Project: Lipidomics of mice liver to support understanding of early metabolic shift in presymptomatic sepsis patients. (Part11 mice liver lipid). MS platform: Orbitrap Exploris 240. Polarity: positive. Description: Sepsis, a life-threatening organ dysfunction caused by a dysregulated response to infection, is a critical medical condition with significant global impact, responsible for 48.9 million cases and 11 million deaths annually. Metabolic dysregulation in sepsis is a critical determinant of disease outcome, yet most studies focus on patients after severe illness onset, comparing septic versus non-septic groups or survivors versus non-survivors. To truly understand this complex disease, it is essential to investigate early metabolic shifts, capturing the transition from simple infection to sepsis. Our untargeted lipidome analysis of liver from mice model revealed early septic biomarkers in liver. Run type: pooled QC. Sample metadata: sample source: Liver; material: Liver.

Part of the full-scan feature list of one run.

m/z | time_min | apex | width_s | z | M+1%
875.182 | 8.69 | 1.6e6 | 9 | 1 | 88
1074.287 | 8.69 | 1.2e6 | 9 | 1 | 99
890.234 | 8.69 | 3.7e5 | 7 | 1 | 74
788.520 | 8.69 | 3.6e5 | 13 | 1 | 51
938.248 | 8.71 | 1.1e6 | 9 | 1 | 91
728.266 | 8.71 | 1.1e6 | 10 | 1 | 66
880.261 | 8.71 | 8.4e5 | 8 | 1 | 74
834.219 | 8.71 | 4.0e5 | 10 | - | -
835.220 | 8.71 | 3.5e5 | 10 | - | -
852.235 | 8.74 | 9.0e5 | 8 | 1 | 84
760.200 | 8.79 | 7.6e5 | 10 | - | -
761.201 | 8.79 | 6.3e5 | 10 | 1 | 67
794.566 | 8.79 | 4.5e5 | 11 | 1 | 50
794.606 | 8.82 | 3.6e6 | 14 | 1 | 50
1148.305 | 8.83 | 6.4e5 | 9 | 1 | 101
1151.304 | 8.83 | 4.6e5 | 11 | 1 | 62
711.496 | 8.86 | 3.9e5 | 8 | 1 | 52
706.541 | 8.88 | 5.1e5 | 9 | 1 | 63
1161.233 | 8.90 | 3.4e6 | 10 | 1 | 94
1160.233 | 8.90 | 2.9e6 | 11 | - | -
632.525 | 8.90 | 2.4e6 | 8 | 1 | 39
637.481 | 8.91 | 1.8e6 | 8 | 1 | 45
653.454 | 8.91 | 1.8e6 | 7 | 1 | 40
746.509 | 8.91 | 5.6e5 | 10 | - | -
1125.100 | 8.91 | 4.4e5 | 8 | 1 | 102
727.470 | 8.91 | 3.8e5 | 8 | - | -
677.455 | 8.91 | 3.6e5 | 8 | - | -
1132.201 | 8.92 | 3.6e6 | 9 | 1 | 99
1146.216 | 8.92 | 1.1e6 | 8 | 1 | 101
660.556 | 8.92 | 9.4e5 | 8 | 1 | 53
1130.186 | 8.92 | 5.0e5 | 9 | - | -
656.526 | 8.92 | 4.8e5 | 10 | 1 | 44
661.481 | 8.92 | 3.9e5 | 7 | - | -
674.572 | 8.92 | 3.8e5 | 8 | - | -
1149.216 | 8.93 | 7.3e5 | 9 | 1 | 67
800.608 | 8.95 | 3.9e5 | 13 | - | -
832.582 | 8.96 | 6.4e5 | 9 | 1 | 67
1131.185 | 8.96 | 4.6e5 | 10 | - | -
753.587 | 8.96 | 3.3e5 | 7 | - | -
820.622 | 8.97 | 5.2e5 | 9 | 1 | 41
